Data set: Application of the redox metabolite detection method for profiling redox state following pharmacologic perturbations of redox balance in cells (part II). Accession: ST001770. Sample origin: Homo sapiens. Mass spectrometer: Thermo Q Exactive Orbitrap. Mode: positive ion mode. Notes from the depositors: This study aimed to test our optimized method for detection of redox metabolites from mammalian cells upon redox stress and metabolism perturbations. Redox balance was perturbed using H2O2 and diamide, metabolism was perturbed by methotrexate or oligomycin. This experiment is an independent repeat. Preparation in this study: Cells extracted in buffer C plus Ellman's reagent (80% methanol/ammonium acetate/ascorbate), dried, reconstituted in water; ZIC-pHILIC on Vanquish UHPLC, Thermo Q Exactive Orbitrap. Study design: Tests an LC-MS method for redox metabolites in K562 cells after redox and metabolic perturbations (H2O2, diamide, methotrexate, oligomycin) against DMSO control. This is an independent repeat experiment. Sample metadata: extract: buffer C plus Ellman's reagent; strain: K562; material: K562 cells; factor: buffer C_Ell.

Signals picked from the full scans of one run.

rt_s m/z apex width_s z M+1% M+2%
693 252.992 8.0e4 26 - - -
693 380.857 7.7e4 24 - - -
693 667.112 6.6e4 13 - - -
693 649.929 6.1e4 17 - - -
693 414.883 5.7e4 17 - - -
693 372.951 5.6e4 15 - - -
696 206.055 1.2e5 50 - - -
696 262.138 9.6e4 20 - - -
696 436.865 5.4e4 15 - - -
696 360.139 5.4e4 11 - - -
696 430.861 5.3e4 15 - - -
696 275.934 5.2e4 17 - - -
698 142.948 5.3e5 35 - - -
698 464.372 6.7e4 94 - - -
698 382.865 6.7e4 26 - - -
698 300.891 5.3e4 20 - - -
698 240.924 5.2e4 15 - - -
700 617.947 2.4e5 37 - - -
700 262.906 2.2e5 31 - - -
700 340.080 1.7e5 13 - - -
700 180.086 1.6e5 91 - - -
702 164.930 1.0e5 28 - - -
702 712.006 9.4e4 11 - - -
702 201.983 9.1e4 11 - - -
702 203.183 8.7e4 220 - - -
702 131.162 7.1e4 124 - - -
702 290.097 5.6e4 13 - - -
702 357.282 5.2e4 9 - - -
704 617.821 1.8e5 48 - - -
704 431.383 8.7e4 74 - - -
704 173.103 6.8e4 11 - - -
704 143.106 5.9e4 24 - - -
704 374.062 5.7e4 13 - - -
704 332.911 5.7e4 9 - - -
704 177.113 5.5e4 50 - - -
704 166.107 5.5e4 107 - - -
707 205.154 9.0e5 17 1 10 5
707 168.989 5.0e5 11 - - -
707 467.996 4.2e5 20 - - -
707 238.037 3.5e5 11 - - -
707 212.953 2.7e5 11 - - -
707 190.971 2.2e5 11 - - -
707 340.267 2.0e5 107 - - -
707 489.964 1.9e5 17 1 32 -
707 203.006 9.8e4 39 - - -
707 112.050 5.2e4 20 - - -
707 129.066 5.0e4 9 - - -
707 186.016 4.9e4 9 - - -
707 192.005 4.8e4 11 - - -
709 454.096 4.3e5 15 1 17 -
709 158.165 3.1e5 26 - - -
709 234.076 3.1e5 39 - - -
709 150.979 2.5e5 13 - - -
709 309.165 1.7e5 17 - - -
709 308.080 1.5e5 9 - - -
709 705.937 1.3e5 20 - - -
709 484.116 1.2e5 13 - - -
709 669.077 1.2e5 13 - - -
709 476.078 9.3e4 11 - - -
709 218.984 8.1e4 37 - - -
709 619.165 8.0e4 13 - - -
709 164.128 6.3e4 33 - - -
709 733.105 6.2e4 13 - - -
709 671.073 6.1e4 9 - - -
709 200.184 5.5e4 31 - - -
709 415.210 4.9e4 13 - - -
711 277.102 9.4e5 15 1 9 -
711 657.122 2.2e5 15 1 27 -
711 618.072 2.2e5 57 - - -
711 618.197 1.9e5 41 - - -
711 129.138 1.8e5 28 - - -
711 749.080 7.3e4 13 - - -
711 651.108 7.0e4 11 - - -
711 612.070 5.8e4 11 - - -
711 712.079 5.6e4 13 - - -
711 72.081 5.3e4 39 - - -
713 147.113 3.5e5 13 - - -
713 259.092 2.3e5 15 - - -
713 590.088 2.0e5 15 - - -
713 130.086 1.6e5 13 - - -
713 298.186 1.1e5 13 - - -
713 129.102 9.8e4 13 - - -
713 466.013 5.0e4 11 - - -
715 285.068 1.3e5 11 - - -
715 766.621 7.8e4 9 - - -
715 184.064 7.6e4 31 - - -
715 250.187 5.3e4 20 - - -
715 178.122 5.1e4 24 - - -
715 372.065 5.1e4 15 - - -
717 299.013 1.4e5 24 - - -
717 271.053 1.2e5 9 - - -
717 702.897 1.1e5 9 - - -
717 706.368 9.9e4 33 - - -
717 257.153 8.6e4 26 - - -
717 172.169 6.3e4 55 - - -
717 265.179 6.1e4 46 - - -
717 434.334 5.7e4 22 - - -
717 617.695 5.5e4 11 - - -
717 648.885 5.4e4 9 - - -
717 152.128 5.3e4 52 - - -
